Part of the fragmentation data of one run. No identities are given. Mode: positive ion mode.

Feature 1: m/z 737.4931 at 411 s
735.4865|999 737.4933|102

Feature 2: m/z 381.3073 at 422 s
89.0592|841 99.0771|657 100.0773|710 109.1019|552 118.0900|657 135.1169|526 143.0878|604 147.1202|947 149.0942|604 165.9259|578 175.0022|867 221.2309|999 256.2313|631 259.2444|604 260.2393|500 267.1755|657 364.3320|526 365.2958|473

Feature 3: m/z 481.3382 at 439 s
87.0446|135 89.0607|334 111.0743|59 121.1034|49 124.0816|44 133.0879|290 134.0899|97 142.0904|41 177.1113|177 179.1150|46 199.2254|66 238.1438|45 239.1473|55 281.1678|50 283.2625|999 284.2699|273 285.2800|63 479.3322|244

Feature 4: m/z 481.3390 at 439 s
80.0566|49 89.0601|151 133.0873|191 177.1133|83 221.1395|55 283.2635|999 284.2663|176 479.3342|115

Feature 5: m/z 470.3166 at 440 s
85.1021|79 89.0606|70 97.0687|55 133.0868|160 177.1139|47 283.2647|999 284.2656|172 467.2904|47 470.3187|50

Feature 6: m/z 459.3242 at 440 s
87.0457|69 89.0615|144 133.0884|215 177.1114|69 283.2641|999 284.2687|149 457.2804|54 457.3496|414

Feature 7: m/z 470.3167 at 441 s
85.1016|65 95.0853|45 133.0854|150 144.0770|46 177.1119|44 221.1362|46 239.2381|88 283.2634|999 284.2675|193 285.2745|42 377.2233|41 470.3188|71

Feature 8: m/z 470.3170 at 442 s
89.0590|45 95.0833|46 123.1168|44 133.0855|63 177.1112|46 239.2384|62 283.2641|999 284.2654|158 351.2015|58 470.3142|85

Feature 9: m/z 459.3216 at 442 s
89.0608|211 102.0694|52 133.0863|298 177.1134|135 221.1383|44 239.2385|74 283.2637|999 284.2630|121 457.3500|151

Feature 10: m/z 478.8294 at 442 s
87.0457|53 89.0607|71 133.0869|182 155.0982|68 177.1122|47 283.2633|999 284.2683|178 285.2695|45

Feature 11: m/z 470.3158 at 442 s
89.0619|105 95.0875|44 97.1014|71 133.0838|73 144.0805|44 221.1391|55 239.2365|111 283.2636|999 284.2645|180

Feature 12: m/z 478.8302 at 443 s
89.0601|112 109.1026|49 133.0876|108 177.1115|84 199.1677|69 239.2319|41 283.2649|999 284.2657|110

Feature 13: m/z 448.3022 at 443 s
83.0866|68 98.9848|210 99.0882|61 102.0775|140 159.1335|112 166.1740|61 171.1394|123 175.1024|63 177.0921|112 177.1116|172 183.1741|284 229.1725|75 239.2342|133 283.2656|999 284.2666|594 329.1910|68 433.3563|65 446.2366|107

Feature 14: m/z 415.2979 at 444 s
81.0705|63 82.9696|58 87.0463|45 89.0614|255 95.0843|52 97.1034|45 133.0848|136 146.1014|81 151.1498|83 153.1643|49 162.1031|60 167.1445|76 177.1108|89 235.2060|58 239.2345|85 283.2638|999 284.2692|204 412.7612|57

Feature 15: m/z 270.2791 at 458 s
83.0844|24 88.0761|24 99.1021|26 113.1362|28 130.1241|21 154.8444|28 183.1747|19 230.2481|24 270.2812|999

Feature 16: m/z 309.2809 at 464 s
107.0865|78 226.2588|37 286.8600|42 293.2761|39 309.2809|999

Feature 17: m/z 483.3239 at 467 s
95.0498|57 188.1082|44 297.7534|47 447.5029|49 481.3485|999 483.3310|304

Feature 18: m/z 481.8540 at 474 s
89.0612|89 133.0906|59 166.0888|71 188.1070|60 235.1211|41 311.2949|999 312.2609|75 312.2996|186 318.1753|42 351.1966|43 369.2872|43 381.2578|52 392.8228|51 419.2988|49 463.4062|52

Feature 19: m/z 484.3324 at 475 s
81.0683|44 89.0607|108 95.0885|62 133.0883|64 177.1132|54 188.1012|61 254.1410|46 267.2693|105 311.2949|999 312.3012|230 481.3528|54

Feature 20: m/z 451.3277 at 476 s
89.0602|371 133.0873|120 171.1365|90 183.1808|46 184.1791|50 221.1377|87 227.2096|65 265.1230|49 311.2958|999 312.2998|132 313.2905|51

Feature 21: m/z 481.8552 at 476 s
89.0614|50 97.1029|50 123.1161|44 133.0872|66 144.0786|60 177.1124|60 254.1450|62 311.2948|999 312.3009|118 361.3191|47 463.3954|84

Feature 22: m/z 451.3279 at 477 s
80.0566|57 87.0460|64 89.0593|274 98.9839|54 133.0877|222 175.0992|47 177.1151|157 227.2057|49 267.2718|91 311.2958|999 312.2978|220 313.3035|72

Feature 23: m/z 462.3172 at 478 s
89.0608|102 109.0988|96 133.0836|87 134.0881|87 169.1975|62 172.1469|76 174.1240|62 188.1061|165 221.8507|73 244.0379|60 249.2597|73 265.2610|89 267.2693|169 268.9983|58 283.0234|129 283.2650|198 311.2933|999 312.3042|285

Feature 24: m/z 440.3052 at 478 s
83.0852|233 89.0533|225 95.0879|300 123.1185|191 129.0517|308 133.0884|516 198.1671|233 257.1577|233 265.1646|241 311.2941|999 312.3027|450 333.1895|325 355.2212|191 387.8714|150 391.1747|133 395.3001|233 437.2312|158 438.5070|624

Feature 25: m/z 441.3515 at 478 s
81.0634|43 85.1034|74 117.0940|83 123.1164|48 211.1083|55 227.0334|57 259.2052|83 267.2729|141 268.1701|48 270.3152|50 304.0383|48 311.2894|55 312.3091|86 363.2979|50 441.3551|999

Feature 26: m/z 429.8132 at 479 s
89.0613|172 133.0868|119 146.0943|46 177.1136|87 199.1276|46 265.1651|46 311.2950|999 312.2956|236 313.1920|49 313.2991|73 372.2500|81 386.3313|44 427.3381|47

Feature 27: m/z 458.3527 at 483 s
89.0590|75 124.0871|72 137.0108|87 146.1004|103 179.0822|106 226.0888|146 277.2827|93 283.2640|149 311.2930|999 382.1597|53 441.3106|121 455.2600|68 458.3541|227

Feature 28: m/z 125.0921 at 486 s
83.0601|999 125.0923|886

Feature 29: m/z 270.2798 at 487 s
82.0702|102 83.0861|64 84.0823|42 173.1283|61 222.0294|78 252.2646|29 270.2808|999

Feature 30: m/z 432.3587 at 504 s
98.9851|999 109.1020|225 112.1203|98 116.9967|241 127.1097|137 164.0875|169 175.0748|143 177.1713|85 179.0000|160 180.9810|98 191.1072|426 194.9988|114 197.9814|88 199.9942|88 207.2178|114 213.0117|111 267.0859|169 432.3578|124

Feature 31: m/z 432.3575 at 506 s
98.9843|999 109.1032|207 126.1382|79 151.0722|101 164.0818|225 180.9701|86 189.1128|65 191.1065|420 192.1126|92 197.0103|126 210.9893|79 218.1281|77 247.0131|74 267.1696|86 283.2480|74 348.0529|83 414.3424|77 432.3589|363

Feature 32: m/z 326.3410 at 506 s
99.0822|78 158.1558|74 187.1163|96 234.2349|102 243.2058|71 284.3004|999 286.3185|68 306.2918|118 310.3096|50

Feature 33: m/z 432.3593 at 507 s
98.9849|999 121.1040|90 128.1108|79 151.0771|203 152.0834|123 164.9877|112 165.0963|74 166.0938|74 177.0763|85 189.0883|79 191.1067|356 195.0020|68 198.9858|68 213.0048|93 229.0016|104 288.1284|68 325.3097|71 432.3557|203

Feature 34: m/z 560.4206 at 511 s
81.0337|45 86.0610|115 87.0449|152 115.0746|43 115.1132|174 116.1177|42 117.0921|205 159.1388|53 173.1564|90 175.1342|231 233.1742|156 291.2235|42 311.2914|57 557.4393|999 558.4410|457

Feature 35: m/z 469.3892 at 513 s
89.0607|23 108.0890|44 115.0760|24 149.1347|29 165.0570|26 200.0099|26 203.1815|28 284.8050|28 318.3111|22 396.2828|25 430.7366|36 443.2364|32 466.5327|79 467.0645|25 467.3315|379 467.5042|43 467.5439|56 469.3865|999

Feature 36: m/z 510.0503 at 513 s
79.0233|135 87.0413|109 117.0911|700 118.0908|109 145.0906|95 147.0457|98 175.1306|532 203.1350|146 204.1578|128 227.2048|255 233.1686|109 297.3053|95 489.3741|95 491.4312|467 493.3439|98 507.3371|120 508.4509|335 508.5490|999

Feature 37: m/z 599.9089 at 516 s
87.0450|304 89.0594|59 98.9866|134 117.0955|103 163.1538|147 176.1422|66 189.1749|81 199.1760|174 217.1367|68 227.2015|999 233.1695|79 255.2425|64 280.2501|73 312.3217|73 347.2740|70 429.3422|70 499.5080|75 596.3698|68

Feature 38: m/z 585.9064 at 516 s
89.0615|199 133.0880|80 175.1325|80 186.1064|72 197.2271|65 199.1358|118 199.1728|82 219.2159|72 227.1616|89 227.1987|999 228.2023|167 229.2036|82 283.2698|127 310.2795|87 582.4124|133 582.9105|91 583.4152|114 583.4554|68

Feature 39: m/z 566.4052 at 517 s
86.0617|64 101.0939|66 133.0872|66 135.9565|66 174.1183|64 175.1340|136 177.1132|83 221.1412|98 227.2036|999 282.2820|155 283.2588|140 310.3139|231 311.2953|140 312.3398|68 327.3376|157 371.2442|64 549.4062|91 559.3620|64

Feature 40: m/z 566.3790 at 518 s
116.0751|65 117.0512|51 117.0900|65 149.1288|51 159.1386|50 199.1704|114 227.2004|999 228.2080|88 233.1787|89 282.2785|130 283.2589|67 309.2811|51 310.3083|132 311.3145|73 359.2827|54 563.9278|56 564.4003|67 566.3749|695

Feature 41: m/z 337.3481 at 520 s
81.0698|51 85.1038|90 97.0615|55 97.0982|97 109.1000|136 111.1170|64 114.0926|67 123.1154|58 142.1176|44 154.0571|71 268.3024|39 278.0876|53 296.3248|51 303.3126|39 304.0938|76 319.8951|51 321.3132|62 337.3490|999

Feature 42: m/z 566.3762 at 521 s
86.0638|76 117.0569|89 134.0927|57 163.1453|65 175.1321|80 227.1999|401 282.2817|135 283.2402|110 283.2645|192 299.3019|84 310.3138|122 311.3089|139 323.2160|55 434.3767|66 559.3007|97 563.3431|110 564.3757|57 566.3746|999

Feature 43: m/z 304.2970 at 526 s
80.0499|57 142.0854|50 159.1205|36 228.8067|28 247.0888|29 247.2803|42 304.2999|999

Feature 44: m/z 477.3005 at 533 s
98.9837|999 153.0026|53 253.0384|91 267.1735|240 435.3565|154

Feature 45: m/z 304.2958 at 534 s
80.0496|72 274.0422|64 289.0859|41 302.2755|58 302.3079|39 304.2993|999

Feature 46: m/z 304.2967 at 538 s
91.0545|814 153.0907|592 171.1344|999 202.1044|999 227.1041|814 264.2647|925 302.2989|925

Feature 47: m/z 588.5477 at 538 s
81.0243|326 87.0437|782 95.0571|358 99.0765|337 112.0402|413 154.1225|380 171.0992|380 173.1184|424 175.1351|575 199.1725|456 255.2278|434 311.2951|402 352.2108|326 407.3098|424 469.3819|348 585.2194|348 585.4127|500 588.5529|999

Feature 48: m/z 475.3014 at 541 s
98.9635|48 98.9844|999 172.0923|40 175.1331|42 251.0500|64 267.1700|114 267.3065|40 283.2593|45 363.1764|45 364.1699|52 419.2421|108 421.2336|40 435.3589|62 472.3326|92 473.2823|106

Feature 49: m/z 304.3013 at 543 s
80.0495|117 123.1134|20 162.9076|26 195.0858|22 242.0868|29 302.1256|21 302.3229|37 304.3027|999

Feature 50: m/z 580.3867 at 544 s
119.0849|130 137.0893|127 169.0875|120 198.0724|140 217.1032|124 227.2016|225 280.2574|127 283.2629|150 296.2598|117 299.3048|264 302.2066|163 324.2900|433 409.2720|130 577.3922|234 577.4319|160 577.4677|120 578.4147|163 580.3904|999

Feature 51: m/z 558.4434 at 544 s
75.0359|177 87.0420|236 97.1025|202 99.0769|212 119.0835|153 124.0900|999 195.1516|187 237.2051|192 237.2245|251 255.2308|231 363.3273|153 368.0913|153 503.2994|162 536.3596|153 555.4200|655 555.9035|148 556.3439|266 556.3790|280

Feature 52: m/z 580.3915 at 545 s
117.0922|439 157.1022|285 177.1207|124 215.1370|130 227.2005|151 244.1589|194 255.2326|318 295.2807|124 323.3056|145 324.2941|115 409.7583|115 541.0527|115 559.2827|133 561.4777|142 563.5587|118 577.4064|130 578.3995|191 580.3900|999

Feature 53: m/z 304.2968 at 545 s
80.0513|61 123.1154|27 250.2529|26 302.0833|32 302.1693|25 302.2964|59 304.3011|999

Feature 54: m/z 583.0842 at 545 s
81.0317|165 138.0913|87 186.1267|98 215.1415|125 227.2035|110 244.1671|310 247.8509|110 255.2303|188 273.1737|87 282.1903|104 283.2614|104 284.2692|87 302.7076|156 310.3130|122 438.2858|113 580.3891|999 580.8906|730 581.3917|162

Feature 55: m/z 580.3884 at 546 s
115.0774|92 117.0901|103 175.1354|82 181.1792|73 186.1271|178 227.2092|84 228.2141|80 233.1788|90 255.2339|138 282.2793|185 296.2549|97 297.2621|107 302.2077|92 310.3100|95 477.3030|75 535.5150|90 578.4254|75 580.3855|999

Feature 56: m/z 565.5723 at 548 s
281.2951|146 282.2800|999 283.2818|208 299.3062|160 309.3262|161 310.3120|835 311.3183|242 327.3384|166 565.5677|802

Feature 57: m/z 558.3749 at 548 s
87.0472|243 98.9837|307 111.0796|221 117.0943|221 117.8527|200 124.0885|999 133.0847|250 149.1366|335 155.0862|214 161.0643|235 170.0559|300 175.0928|207 175.1396|235 255.2379|243 279.2404|221 478.2495|214 515.3125|228 558.3728|771

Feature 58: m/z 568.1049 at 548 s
117.0909|65 175.1319|49 281.2974|224 282.2790|999 283.2815|178 299.3055|145 309.3287|155 310.3110|935 311.3139|231 327.3365|158 328.3412|76 565.5682|740 566.5724|287

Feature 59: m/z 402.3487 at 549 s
109.0687|44 123.0431|34 136.0511|137 137.0608|202 138.0676|102 177.0914|259 188.9610|32 191.1096|73 200.0782|31 206.1353|37 227.1970|42 229.1560|37 240.2434|40 299.0213|42 327.2025|40 344.2503|40 400.2184|31 402.3506|999

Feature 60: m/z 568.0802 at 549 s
117.0909|61 175.1343|115 281.2968|194 282.2795|999 283.2845|199 299.3050|155 309.3264|181 310.3113|949 311.3140|304 327.3392|211 565.5656|801 566.5702|427

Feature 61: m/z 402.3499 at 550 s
136.0519|104 137.0603|317 138.0649|159 150.0674|79 155.0625|29 161.1343|33 163.0728|36 164.0764|24 177.0928|196 178.0964|73 192.1120|40 227.2086|31 276.1460|30 350.8177|31 362.9930|25 400.2917|64 400.4006|33 402.3494|999

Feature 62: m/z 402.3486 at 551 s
95.0818|25 97.1016|32 109.0660|29 109.1023|29 137.0592|209 138.0671|113 149.0998|33 177.0944|131 178.1002|69 190.9024|34 191.1064|33 195.1165|35 208.9058|25 265.2565|29 268.8867|39 333.1829|28 396.7438|28 402.3512|999

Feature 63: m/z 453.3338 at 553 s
95.0877|83 98.9815|86 187.0377|999 188.0391|135 205.0472|86 283.1349|74 328.2967|80 391.1587|67 399.3050|58 417.3608|61 423.0279|77 435.3566|125 451.2194|51 451.2832|86 453.3404|922

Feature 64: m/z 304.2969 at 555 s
116.8619|44 121.0658|41 162.9025|38 172.1212|29 204.0681|29 273.7713|52 304.3010|999

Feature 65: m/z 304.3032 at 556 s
80.0511|72 80.9472|12 82.0507|22 87.0417|13 149.0959|16 203.1027|16 242.2830|16 253.3181|19 290.0945|26 300.8221|13 302.3086|23 304.3005|999

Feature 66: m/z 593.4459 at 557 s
81.0313|197 87.0452|200 115.0772|163 117.0908|999 175.1311|360 186.1249|255 215.1470|626 221.1583|116 233.1736|271 262.1995|137 301.2533|116 310.3114|337 389.2479|137 576.5743|145 577.5748|110 590.3456|171 591.3835|110 591.4213|124

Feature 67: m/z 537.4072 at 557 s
87.0447|95 101.0727|56 172.1666|54 175.1511|54 198.9126|122 254.2321|70 281.3049|202 282.2787|999 283.2861|178 299.3090|165 300.3094|78 311.2959|60 373.0714|56 398.3689|58 454.3687|76 496.8994|62 534.5719|58 537.4120|712

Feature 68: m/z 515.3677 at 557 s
128.1166|485 141.1663|399 161.1359|457 227.1985|999 256.2580|328 283.2658|557 356.2969|285 363.1704|328 416.2762|457 416.3981|257 494.5946|428 496.3631|557 512.4279|243 512.4996|842 513.3635|485

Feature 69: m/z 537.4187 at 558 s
87.0429|104 89.0635|95 95.0866|104 109.0995|118 111.1180|101 173.8709|104 186.1232|124 213.1399|91 256.2606|82 267.0050|118 268.2639|85 281.2989|225 282.2762|999 283.2743|215 284.9954|91 299.3179|229 475.3035|121 537.4151|297

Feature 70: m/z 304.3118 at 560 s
80.0503|999 182.1083|373 256.2729|711

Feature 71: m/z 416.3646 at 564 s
76.0426|28 97.1009|41 119.0872|35 122.0714|61 133.1080|26 135.0816|33 150.0668|100 151.0757|495 152.0825|76 165.0902|34 177.0930|55 191.1070|201 205.1236|44 206.1225|55 416.3671|999

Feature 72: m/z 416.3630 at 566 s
119.0872|73 123.0827|54 131.0865|43 149.0853|31 150.0709|124 151.0763|783 152.0795|146 163.1132|59 164.0797|63 165.0946|70 177.0925|47 191.1070|157 192.1111|53 195.1780|44 205.1234|40 416.3652|999

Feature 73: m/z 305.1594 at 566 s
133.1048|308 167.1472|298 199.1761|383 303.2273|170 303.3105|191 305.1590|999

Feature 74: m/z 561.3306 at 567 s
124.0883|546 221.1423|51 226.0705|48 264.2692|118 282.2805|180 283.2848|52 310.3106|325 327.2979|57 327.3372|67 334.1219|54 367.0798|54 399.2450|57 443.2588|49 473.2677|49 544.5133|71 559.3832|814 559.5237|71 561.3234|999

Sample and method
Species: Homo sapiens
MS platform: maXis impact HD
Preparation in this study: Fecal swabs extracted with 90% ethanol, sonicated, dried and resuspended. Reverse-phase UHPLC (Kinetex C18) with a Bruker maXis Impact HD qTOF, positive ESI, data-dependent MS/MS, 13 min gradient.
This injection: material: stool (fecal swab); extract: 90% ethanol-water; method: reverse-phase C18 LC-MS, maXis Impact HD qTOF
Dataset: American Gut Phase 1 - Metabolomics
Keywords: human, stool, fecal, metabolome
Repository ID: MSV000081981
